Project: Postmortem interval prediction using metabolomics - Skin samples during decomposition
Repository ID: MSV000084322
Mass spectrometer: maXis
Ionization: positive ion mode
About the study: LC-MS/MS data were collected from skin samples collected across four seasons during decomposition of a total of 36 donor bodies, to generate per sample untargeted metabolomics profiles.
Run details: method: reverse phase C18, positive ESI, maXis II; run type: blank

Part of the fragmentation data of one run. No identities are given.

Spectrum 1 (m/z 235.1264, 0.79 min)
mz|int
128.936|70
157.084|52
163.100|41
179.067|49
179.112|100
192.916|22
217.121|41
228.947|48

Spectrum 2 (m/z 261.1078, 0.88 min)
mz|int
164.970|3
174.911|3
193.058|8
201.185|5
203.043|5
215.017|5
219.095|3
223.042|5
227.129|6
227.957|5
233.072|4
245.140|4
246.064|6
259.181|3
261.106|100

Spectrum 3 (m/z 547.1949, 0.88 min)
mz|int
157.075|3
229.064|2
233.080|13
234.085|3
247.930|1
335.998|1
336.981|4
337.017|2
337.104|100
337.200|1
338.039|2
338.102|18
339.112|3
339.209|2
351.059|2
408.061|2
441.127|3
472.476|1
545.340|1

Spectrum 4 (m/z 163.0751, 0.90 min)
mz|int
89.057|6
104.999|10
105.030|47
107.071|6
163.073|100

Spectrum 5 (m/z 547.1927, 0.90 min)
mz|int
233.012|1
233.076|17
234.100|1
289.041|1
307.157|1
336.981|1
337.044|9
337.102|100
338.036|2
338.103|16
339.071|2
339.110|6
340.114|1
340.209|2
340.365|1
340.410|1
357.055|2
365.135|1
381.172|1

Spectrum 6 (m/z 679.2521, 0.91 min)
mz|int
159.135|1
232.084|2
233.082|2
243.098|1
248.909|1
335.189|2
337.104|44
338.108|16
339.113|3
363.103|1
365.034|3
365.068|4
365.136|100
366.136|16
367.106|2
367.139|3
399.030|1
400.947|1
548.860|1
642.874|1
676.422|1

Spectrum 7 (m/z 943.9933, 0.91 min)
mz|int
321.112|10
338.104|4
447.010|12
451.901|7
454.807|3
583.310|5
636.820|7
657.968|7
735.484|4
747.252|7
797.275|7
802.626|9
881.986|4
903.031|5
941.897|10
943.982|100

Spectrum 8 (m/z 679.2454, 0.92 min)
mz|int
243.086|2
321.932|1
335.152|2
336.953|2
337.024|6
337.103|55
338.000|1
338.050|1
338.112|8
339.119|4
344.079|2
355.848|1
363.112|2
364.968|1
365.137|100
366.129|15
367.143|6
423.087|1
435.101|1
596.944|2
676.170|1

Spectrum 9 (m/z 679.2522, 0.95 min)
mz|int
137.159|1
193.217|1
261.113|1
336.942|1
336.997|2
337.104|54
337.207|2
338.031|2
338.065|3
338.111|10
339.109|5
360.307|1
364.930|2
365.138|100
366.139|22
366.809|1
367.139|3
369.990|1
413.236|2
416.049|1
498.193|2
547.198|2
594.966|1

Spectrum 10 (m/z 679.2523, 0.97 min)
mz|int
165.083|2
196.876|3
243.038|2
243.098|1
243.116|1
291.174|4
305.038|2
336.157|2
337.106|52
337.234|2
337.982|2
338.067|5
338.106|8
339.082|3
362.118|1
364.964|2
365.047|5
365.135|100
366.017|1
366.098|9
366.135|15
367.137|4
376.068|2
418.926|2
470.096|1
484.896|2
487.123|2
646.198|1

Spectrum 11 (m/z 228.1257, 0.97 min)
mz|int
105.032|59
149.054|100
150.068|36
153.051|24
211.040|25
211.089|71

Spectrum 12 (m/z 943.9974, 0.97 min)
mz|int
233.085|12
326.980|18
339.153|17
433.940|11
469.087|11
501.249|12
718.740|13
930.838|14
943.996|100

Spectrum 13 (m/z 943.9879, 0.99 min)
mz|int
233.085|14
407.079|10
416.991|16
480.383|10
626.928|20
661.081|9
678.966|13
680.815|18
689.420|12
709.939|7
741.093|7
901.871|7
923.647|6
924.052|7
943.998|100

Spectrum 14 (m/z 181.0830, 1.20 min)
mz|int
90.949|65
95.086|60
159.975|100
176.985|73
177.979|69

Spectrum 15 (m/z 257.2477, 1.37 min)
mz|int
105.036|24
111.095|20
139.062|9
163.065|24
187.042|20
201.179|12
215.056|15
219.205|21
238.211|22
239.115|25
251.151|4
257.251|100

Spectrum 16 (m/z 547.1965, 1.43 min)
mz|int
165.960|2
233.072|10
234.080|2
243.004|1
261.119|2
261.949|1
337.003|3
337.103|100
338.044|2
338.111|18
339.003|1
339.117|1
340.095|1
365.141|1

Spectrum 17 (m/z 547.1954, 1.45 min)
mz|int
117.055|2
164.112|1
233.031|1
233.081|12
234.086|4
307.154|2
336.198|1
337.102|100
338.109|17
339.068|2
339.113|4
340.111|1
352.789|2
355.126|2
365.088|1
365.132|1
366.165|2
403.060|1
449.089|1
545.289|1

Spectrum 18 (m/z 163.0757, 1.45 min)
mz|int
84.958|22
89.056|16
105.027|21
122.022|22
135.073|20
140.996|14
163.073|100

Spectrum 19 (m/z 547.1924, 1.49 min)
mz|int
201.036|2
233.074|13
261.068|2
261.090|1
289.973|1
337.105|100
338.049|2
338.107|23
339.109|4

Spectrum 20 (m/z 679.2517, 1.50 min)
mz|int
230.951|2
332.819|1
336.944|1
337.022|4
337.102|52
337.325|1
338.069|3
338.107|14
339.073|1
339.103|4
355.133|2
361.270|1
363.913|2
365.003|1
365.051|6
365.137|100
366.146|19
367.049|1
367.100|1
367.146|2
368.714|1
460.079|1
639.131|1

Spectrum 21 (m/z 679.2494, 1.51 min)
mz|int
243.104|1
244.103|1
316.151|1
335.217|1
336.987|2
337.020|2
337.103|48
338.048|2
338.109|8
339.099|1
365.015|2
365.136|100
366.037|1
366.083|3
366.140|17
367.085|2
367.120|1
367.814|1
371.205|1
626.816|1

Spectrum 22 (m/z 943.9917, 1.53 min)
mz|int
233.049|14
233.082|10
261.073|7
337.103|7
378.906|10
424.483|12
471.079|16
503.040|6
641.760|11
688.922|13
710.149|11
717.995|2
753.074|4
761.428|7
813.336|6
904.992|6
940.537|4
943.993|100

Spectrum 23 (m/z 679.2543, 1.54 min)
mz|int
160.980|1
243.100|1
335.993|1
336.327|1
336.791|2
336.869|1
337.011|3
337.098|51
338.113|14
339.108|2
339.209|2
345.166|1
361.190|1
364.777|1
365.011|1
365.047|6
365.137|100
366.071|4
366.142|18
367.138|3
368.456|1
463.027|1
468.830|1
573.266|1
647.202|1

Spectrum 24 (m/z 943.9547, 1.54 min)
mz|int
365.130|25
421.049|100
481.082|77
515.981|62
548.945|56

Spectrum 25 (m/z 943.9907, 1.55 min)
mz|int
233.076|7
480.472|5
495.167|4
565.853|6
659.313|4
939.871|3
943.985|100

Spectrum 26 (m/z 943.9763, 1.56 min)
mz|int
316.726|42
365.153|32
468.764|100
498.143|93
556.243|36
626.813|60
734.925|88
772.106|38
789.961|51
883.535|26

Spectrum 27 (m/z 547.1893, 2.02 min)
mz|int
126.924|1
232.997|1
233.028|2
233.079|12
234.084|2
335.320|1
336.907|1
336.993|2
337.105|100
338.042|2
338.110|15
355.121|1
365.070|1
385.163|1

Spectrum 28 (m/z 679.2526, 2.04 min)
mz|int
105.034|1
161.019|1
295.079|1
304.856|1
337.012|2
337.105|66
337.176|2
338.107|17
339.113|2
340.106|1
365.037|4
365.136|100
366.010|1
366.099|6
366.139|28
367.135|6
393.119|1
407.116|1

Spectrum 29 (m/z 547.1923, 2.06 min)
mz|int
151.072|1
232.936|1
233.025|2
233.077|11
234.059|2
235.073|1
235.131|2
267.192|2
269.129|1
293.075|2
302.185|1
312.014|1
337.103|100
337.998|1
338.022|2
338.102|21
339.107|1
365.151|1
499.290|1

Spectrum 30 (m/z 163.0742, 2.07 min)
mz|int
105.036|62
163.077|100

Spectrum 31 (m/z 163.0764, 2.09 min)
mz|int
105.034|100
108.019|18
127.097|30

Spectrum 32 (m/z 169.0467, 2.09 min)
mz|int
168.980|11
169.047|100
169.094|14
169.130|24

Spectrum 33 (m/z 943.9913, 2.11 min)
mz|int
337.103|12
379.993|8
413.133|9
427.751|7
433.900|17
441.170|10
500.241|12
510.864|17
593.096|11
734.826|5
744.964|7
780.643|13
789.969|7
790.013|9
943.994|100

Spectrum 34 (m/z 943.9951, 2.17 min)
mz|int
87.882|38
101.000|42
233.969|46
337.097|83
337.119|100
454.945|42
551.269|94
561.020|73
589.552|75
661.350|71
727.195|31
791.018|71
909.419|31

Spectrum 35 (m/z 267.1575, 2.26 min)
mz|int
81.067|5
150.108|13
170.170|9
181.118|15
184.028|9
185.106|16
233.189|14
248.249|8
249.170|19
249.982|10
267.154|100

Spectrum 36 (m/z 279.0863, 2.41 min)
mz|int
95.079|6
124.080|5
149.055|7
155.991|5
156.012|6
186.011|5
186.038|14
204.046|10
215.124|6
223.097|6
235.094|5
263.241|6
277.108|4
279.089|100

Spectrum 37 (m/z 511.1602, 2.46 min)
mz|int
211.053|5
233.080|100
233.787|3
234.083|28
234.858|3
235.086|6
270.027|8
276.102|7
301.072|71
302.057|7
302.086|6
303.081|8
337.091|24
337.121|7
338.099|11
342.993|9
355.189|7
365.078|9
403.032|8
483.167|3
509.075|6

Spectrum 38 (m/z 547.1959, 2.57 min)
mz|int
233.079|14
234.029|1
234.069|2
334.969|1
337.020|5
337.102|100
338.042|3
338.110|18
339.078|2
339.117|1
378.131|1
493.213|1
545.115|1

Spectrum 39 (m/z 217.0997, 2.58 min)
mz|int
105.032|100
125.094|19
152.943|32
171.139|25
181.069|13
181.148|28
196.982|23
197.010|28
199.097|23
199.155|29
201.098|24
213.980|31
214.931|28
214.978|24
215.027|46

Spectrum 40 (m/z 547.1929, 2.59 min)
mz|int
131.976|1
160.987|1
197.041|2
233.074|13
234.084|1
261.102|2
336.909|1
336.983|2
337.103|100
338.106|18
339.112|4
421.128|1
511.170|1

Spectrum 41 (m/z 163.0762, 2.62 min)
mz|int
91.039|6
105.015|14
105.035|25
106.039|8
107.065|6
149.100|7
163.078|100

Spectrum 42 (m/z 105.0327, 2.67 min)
mz|int
103.057|10
105.031|100

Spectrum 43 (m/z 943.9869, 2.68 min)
mz|int
173.027|8
196.863|9
240.219|8
337.105|10
338.103|21
386.696|9
462.664|6
464.170|4
517.029|8
533.204|6
551.218|9
564.154|6
628.880|9
634.686|10
657.964|2
666.871|5
675.353|6
677.429|12
678.210|6
687.118|8
765.326|7
929.814|4
943.995|100

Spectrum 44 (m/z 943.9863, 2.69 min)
mz|int
233.083|10
337.068|9
337.107|15
391.275|7
397.057|8
400.853|8
463.112|8
490.909|7
507.727|7
601.995|6
628.919|7
633.252|5
681.098|6
687.507|8
762.806|7
845.895|6
902.002|6
906.710|9
943.991|100

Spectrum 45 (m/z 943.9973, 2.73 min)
mz|int
177.224|3
267.149|8
337.091|13
338.121|6
339.173|13
365.099|8
452.100|6
463.103|5
468.921|6
479.027|8
617.752|8
654.724|4
704.035|7
726.926|7
736.607|7
812.332|4
939.292|4
940.237|3
941.578|4
944.003|100

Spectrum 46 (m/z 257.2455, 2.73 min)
mz|int
97.104|6
105.034|26
118.089|20
131.002|22
167.115|17
215.204|13
217.038|16
235.075|14
238.079|19
257.248|100

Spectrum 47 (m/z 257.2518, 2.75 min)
mz|int
85.029|20
85.099|17
105.036|17
163.037|13
163.077|20
164.044|14
169.037|23
223.094|13
237.227|17
239.086|23
239.126|25
250.934|10
257.250|100

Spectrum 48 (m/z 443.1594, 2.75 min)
mz|int
168.968|10
203.122|12
207.106|12
231.091|10
233.074|100
234.023|7
234.087|15
234.853|5
235.079|11
265.126|6
321.059|10
333.103|12
337.114|16
353.220|8
365.057|8

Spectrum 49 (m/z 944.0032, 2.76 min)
mz|int
160.988|5
233.081|7
235.087|8
256.819|8
328.742|6
337.105|22
365.129|5
408.908|6
414.998|8
435.062|6
469.071|8
480.874|5
483.163|7
493.101|11
541.050|7
543.065|4
601.274|6
614.633|5
660.909|5
678.576|5
787.094|6
842.249|13
858.193|5
943.999|100

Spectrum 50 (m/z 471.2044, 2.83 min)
mz|int
99.001|9
181.066|5
231.048|8
233.048|14
233.099|9
234.088|8
259.165|6
261.027|6
261.112|100
262.110|15
269.090|10
301.118|6
337.105|12
343.082|8
454.260|5

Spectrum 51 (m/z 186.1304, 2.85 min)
mz|int
84.961|34
128.951|50
145.109|30
163.104|100
163.127|73
164.070|27
164.110|58
181.122|56
